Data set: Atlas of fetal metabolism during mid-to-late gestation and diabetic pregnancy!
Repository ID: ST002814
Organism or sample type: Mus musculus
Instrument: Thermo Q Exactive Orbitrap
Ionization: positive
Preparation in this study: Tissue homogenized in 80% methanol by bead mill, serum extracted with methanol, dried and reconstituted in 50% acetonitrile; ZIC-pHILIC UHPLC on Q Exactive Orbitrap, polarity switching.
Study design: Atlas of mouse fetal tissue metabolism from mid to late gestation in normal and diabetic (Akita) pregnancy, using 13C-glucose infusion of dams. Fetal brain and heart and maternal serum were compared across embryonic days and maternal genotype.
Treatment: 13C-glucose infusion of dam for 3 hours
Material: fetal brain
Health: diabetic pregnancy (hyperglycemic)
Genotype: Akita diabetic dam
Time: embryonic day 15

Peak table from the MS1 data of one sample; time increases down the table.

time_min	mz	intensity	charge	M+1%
6.84	346.122	4.1e4	-	-
6.84	119.960	4.0e4	-	-
6.84	208.063	3.9e4	-	-
6.84	373.205	3.4e4	-	-
6.84	760.579	3.2e4	-	-
6.84	142.086	2.6e4	-	-
6.84	186.123	2.1e4	-	-
6.89	212.061	2.2e5	-	-
6.89	360.148	2.1e5	-	-
6.89	132.076	2.0e5	-	-
6.89	212.124	1.8e5	-	-
6.89	269.132	1.7e5	1	19
6.89	120.059	1.5e5	-	-
6.89	120.083	1.4e5	-	-
6.89	477.208	9.6e4	-	-
6.89	401.212	8.0e4	-	-
6.89	120.045	7.4e4	-	-
6.89	228.106	6.8e4	-	-
6.89	212.136	5.5e4	-	-
6.89	300.127	5.3e4	-	-
6.89	233.112	5.0e4	-	-
6.89	245.112	4.5e4	-	-
6.89	210.096	4.3e4	-	-
6.89	223.091	4.2e4	-	-
6.89	221.041	4.1e4	-	-
6.89	441.152	3.9e4	-	-
6.89	146.164	3.5e4	-	-
6.89	212.048	3.4e4	-	-
6.89	432.233	2.8e4	-	-
6.89	317.152	1.7e4	-	-
6.94	198.096	2.1e5	-	-
6.94	284.078	1.9e5	-	-
6.94	219.133	1.8e5	-	-
6.94	120.030	1.7e5	-	-
6.94	223.080	1.2e5	-	-
6.94	212.103	1.1e5	-	-
6.94	252.143	5.4e4	-	-
6.94	291.117	4.5e4	-	-
6.94	240.106	3.2e4	-	-
6.99	280.090	2.4e5	-	-
6.99	495.106	2.3e5	-	-
6.99	620.120	1.9e5	-	-
6.99	104.106	1.4e5	-	-
6.99	773.072	1.2e5	-	-
6.99	523.045	1.2e5	-	-
6.99	188.102	6.2e4	-	-
7.04	343.151	2.3e5	1	15
7.04	258.215	1.7e5	-	-
7.04	174.086	1.4e5	-	-
7.04	469.195	1.1e5	-	-
7.04	224.075	1.1e5	-	-
7.04	86.095	9.7e4	-	-
7.04	132.024	8.6e4	-	-
7.04	312.137	7.6e4	-	-
7.04	195.087	4.5e4	-	-
7.09	315.147	2.4e5	-	-
7.09	283.108	2.4e5	-	-
7.09	446.156	2.4e5	-	-
7.09	125.983	2.3e5	-	-
7.09	98.983	1.5e5	-	-
7.09	126.041	1.4e5	-	-
7.09	110.007	1.3e5	-	-
7.09	71.073	1.1e5	-	-
7.09	876.103	1.0e5	-	-
7.09	86.060	8.6e4	-	-
7.09	114.055	6.8e4	-	-
7.09	71.072	5.8e4	-	-
7.14	258.073	2.2e5	-	-
7.14	127.019	2.1e5	-	-
7.14	515.210	2.0e5	-	-
7.14	628.073	1.4e5	-	-
7.19	126.039	2.0e5	-	-
7.19	126.015	1.9e5	-	-
7.19	508.136	1.7e5	-	-
7.19	252.033	1.5e5	-	-
7.19	633.150	1.2e5	-	-
7.24	126.002	1.6e5	-	-
7.29	126.004	2.3e5	-	-
7.29	90.064	1.7e5	-	-
7.34	333.061	2.0e5	-	-
7.34	249.154	1.4e5	-	-
7.34	647.130	1.2e5	-	-
7.39	235.040	2.3e5	-	-
7.39	522.117	2.3e5	-	-
7.39	115.050	8.5e4	-	-
7.44	378.113	2.2e5	-	-
7.44	361.163	1.6e5	-	-
7.44	73.790	6.8e4	-	-
7.50	101.071	2.3e5	-	-
7.50	367.148	1.3e5	-	-
7.50	87.055	9.6e4	-	-
7.55	413.087	2.4e5	-	-
7.55	377.120	1.8e5	-	-
7.55	123.055	1.8e5	-	-
7.55	189.122	1.7e5	-	-
7.55	169.057	1.4e5	-	-
7.55	171.076	1.2e5	-	-
7.60	420.126	1.9e5	-	-
7.60	268.101	1.9e5	-	-
7.60	147.100	1.6e5	-	-
